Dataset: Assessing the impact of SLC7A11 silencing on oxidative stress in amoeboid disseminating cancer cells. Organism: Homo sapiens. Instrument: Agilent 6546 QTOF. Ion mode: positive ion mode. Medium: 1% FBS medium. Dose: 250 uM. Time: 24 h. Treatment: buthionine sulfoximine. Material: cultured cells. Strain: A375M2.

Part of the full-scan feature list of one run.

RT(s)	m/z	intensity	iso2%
547	110.975	5.1e3	-
547	439.965	4.9e3	-
547	244.037	4.8e3	-
547	176.091	4.3e3	-
548	569.935	2.2e4	-
548	742.973	1.9e4	-
548	551.045	1.9e4	-
548	164.001	1.7e4	-
548	127.065	1.6e4	-
548	212.076	1.5e4	-
548	122.044	1.3e4	-
548	571.912	1.2e4	-
548	338.002	1.2e4	-
548	114.033	9.1e3	-
548	726.996	8.2e3	91
548	764.954	7.5e3	-
548	124.060	7.4e3	-
548	761.862	6.4e3	-
548	122.027	6.2e3	-
548	607.881	6.2e3	-
548	214.015	5.6e3	-
548	170.066	5.3e3	-
548	593.894	4.6e3	-
548	397.966	4.4e3	-
548	199.062	4.3e3	-
548	530.110	4.1e3	-
549	109.013	2.5e4	-
549	169.065	2.0e4	-
549	152.055	2.0e4	19
549	120.011	1.1e4	-
549	378.007	1.1e4	-
549	387.963	1.0e4	-
549	152.038	1.0e4	-
549	585.901	9.6e3	-
549	179.050	8.5e3	-
549	533.964	6.6e3	-
549	745.893	5.9e3	-
549	353.993	5.6e3	-
549	572.858	5.1e3	-
549	531.975	4.8e3	-
549	180.319	4.4e3	-
549	390.962	4.4e3	-
549	555.943	4.3e3	-
549	136.006	4.3e3	-
549	213.078	4.3e3	-
549	748.979	4.3e3	-
549	789.856	4.2e3	-
550	276.020	2.2e4	-
550	228.053	2.1e4	-
550	198.060	1.6e4	-
550	258.005	1.4e4	-
550	597.038	1.1e4	25
550	375.983	8.9e3	-
550	394.851	6.9e3	-
550	277.020	6.8e3	-
550	783.843	6.0e3	-
550	111.010	5.6e3	-
550	294.042	5.3e3	-
550	200.020	4.7e3	-
550	445.981	4.6e3	-
550	154.071	4.6e3	-
550	141.039	4.5e3	-
550	789.865	4.3e3	-
550	747.874	4.3e3	-
550	184.063	4.2e3	-
550	214.038	4.1e3	-
550	110.014	4.1e3	-
551	377.995	2.4e4	21
551	461.959	1.6e4	-
551	613.016	1.4e4	-
551	399.989	1.3e4	-
551	164.089	1.2e4	-
551	310.020	1.2e4	-
551	150.039	1.1e4	-
551	166.017	1.1e4	-
551	453.988	8.2e3	-
551	409.943	8.0e3	-
551	264.898	7.6e3	-
551	475.971	7.4e3	-
551	353.101	7.2e3	-
551	404.007	6.9e3	-
551	127.023	6.7e3	-
551	767.878	6.4e3	-
551	513.086	5.9e3	-
551	654.769	5.8e3	-
551	767.862	5.7e3	-
551	523.929	4.7e3	-
551	401.110	4.5e3	-
551	312.036	4.2e3	-
552	246.025	6.9e3	-
552	231.119	5.8e3	-
552	174.877	5.0e3	-
552	379.053	4.9e3	-
552	390.965	4.5e3	-
552	769.854	4.3e3	-
553	357.071	1.2e4	-
553	252.864	8.5e3	-
553	786.760	4.5e3	-
554	327.200	1.2e4	-
554	438.153	8.3e3	-
